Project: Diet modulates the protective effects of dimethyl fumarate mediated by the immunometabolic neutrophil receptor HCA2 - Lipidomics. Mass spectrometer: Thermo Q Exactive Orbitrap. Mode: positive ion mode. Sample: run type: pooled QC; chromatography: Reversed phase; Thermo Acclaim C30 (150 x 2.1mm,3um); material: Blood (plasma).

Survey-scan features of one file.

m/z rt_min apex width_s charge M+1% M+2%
774.541 13.23 5.2e5 15 - - -
873.684 13.23 4.8e5 12 - - -
918.618 13.23 4.4e5 19 - - -
818.603 13.23 4.0e5 22 - - -
837.115 13.23 2.4e5 23 - - -
860.614 13.29 9.5e6 19 1 52 27
1398.150 13.29 7.3e6 12 1 85 40
904.602 13.29 5.7e6 19 1 56 14
778.577 13.29 5.1e6 12 1 48 -
1424.165 13.29 4.7e6 12 1 89 41
778.619 13.29 4.2e6 15 1 44 -
698.256 13.29 2.8e6 12 1 63 47
844.619 13.29 2.4e6 19 1 55 -
738.625 13.29 1.9e6 15 1 47 -
756.636 13.29 1.6e6 12 1 51 -
875.624 13.29 1.5e6 15 1 51 -
1395.188 13.29 1.5e6 9 1 92 -
852.589 13.29 1.3e6 15 1 51 -
928.602 13.29 1.0e6 19 1 70 -
800.558 13.29 9.4e5 15 - - -
968.711 13.29 8.7e5 12 1 51 -
780.553 13.29 7.8e5 26 1 50 -
921.592 13.29 7.7e5 21 1 58 -
760.622 13.29 6.3e5 23 1 65 -
576.571 13.29 6.0e5 15 - - -
943.612 13.29 5.5e5 15 1 45 -
1421.204 13.29 5.1e5 9 1 85 -
894.569 13.29 5.0e5 19 - - -
1397.140 13.29 4.9e5 12 - - -
772.586 13.29 4.8e5 19 1 69 -
804.553 13.29 4.3e5 21 - - -
822.540 13.29 4.0e5 12 - - -
858.599 13.29 3.8e5 24 - - -
753.616 13.29 3.5e5 60 - - -
1229.064 13.29 3.1e5 14 - - -
732.554 13.29 2.5e5 26 - - -
570.548 13.34 1.2e7 15 1 40 9
746.571 13.34 7.0e6 14 1 47 12
798.638 13.34 6.5e6 19 1 52 9
605.585 13.34 6.4e6 12 1 37 9
609.534 13.34 3.6e6 12 - - -
780.628 13.34 1.9e6 19 1 47 -
820.620 13.34 1.7e6 19 1 59 -
626.514 13.34 1.6e6 12 - - -
768.553 13.34 1.4e6 14 1 48 -
832.582 13.34 1.1e6 30 1 57 -
837.683 13.34 9.4e5 13 - - -
569.541 13.34 9.2e5 12 - - -
642.516 13.34 8.3e5 19 - - -
346.333 13.34 7.8e5 12 - - -
900.685 13.34 5.2e5 14 1 57 -
604.578 13.34 5.1e5 9 - - -
807.575 13.34 5.0e5 62 - - -
1534.183 13.34 3.7e5 9 1 103 -
679.530 13.34 3.6e5 9 - - -
859.669 13.34 3.3e5 11 - - -
1560.192 13.34 3.2e5 14 1 108 -
912.647 13.34 3.0e5 13 - - -
1011.599 13.34 2.4e5 16 - - -
605.551 13.38 3.0e6 16 1 44 -
667.528 13.38 2.6e6 19 1 42 11
890.665 13.38 1.1e6 20 1 69 17
662.573 13.38 6.8e5 29 - - -
790.541 13.38 5.8e5 19 1 67 -
858.522 13.38 3.5e5 13 1 54 -
645.546 13.38 2.7e5 20 - - -
926.511 13.38 2.3e5 10 - - -
824.652 13.43 6.0e6 26 1 53 11
1470.908 13.43 8.1e5 13 1 79 38
641.588 13.43 7.1e5 15 1 45 -
1492.889 13.43 5.4e5 13 1 89 -
603.497 13.43 5.4e5 13 1 47 -
792.591 13.43 4.3e5 13 1 47 -
1487.934 13.43 3.9e5 20 1 79 -
627.537 13.43 3.6e5 33 - - -
1475.933 13.43 2.7e5 13 - - -
1480.888 13.43 2.3e5 11 1 65 -
942.696 13.47 1.5e6 15 1 63 21
1337.870 13.47 4.2e5 13 1 71 42
1458.909 13.47 3.2e5 13 1 85 44
1359.852 13.47 3.2e5 13 1 96 -
1618.261 13.47 3.0e5 10 1 100 65
759.611 13.47 2.5e5 16 - - -
830.649 13.51 5.9e6 14 1 56 16
790.657 13.51 1.5e6 11 1 59 16
808.669 13.51 1.4e6 11 1 54 12
628.604 13.51 1.0e6 14 1 47 16
629.513 13.51 6.7e5 14 1 45 -
1496.924 13.51 3.8e5 14 1 104 45
1518.905 13.51 2.9e5 11 1 72 -
1513.949 13.51 2.4e5 11 1 73 -
1644.275 13.51 2.3e5 14 1 110 67
548.505 13.56 4.1e5 12 1 50 -
553.460 13.56 4.0e5 12 - - -
872.654 13.59 1.9e6 19 1 54 -
1108.567 13.59 3.9e5 22 1 59 23
894.639 13.59 3.2e5 19 1 56 -
619.492 13.59 2.9e5 12 1 42 -
972.591 13.62 9.5e5 41 1 54 18
765.562 13.62 7.1e5 15 - - -
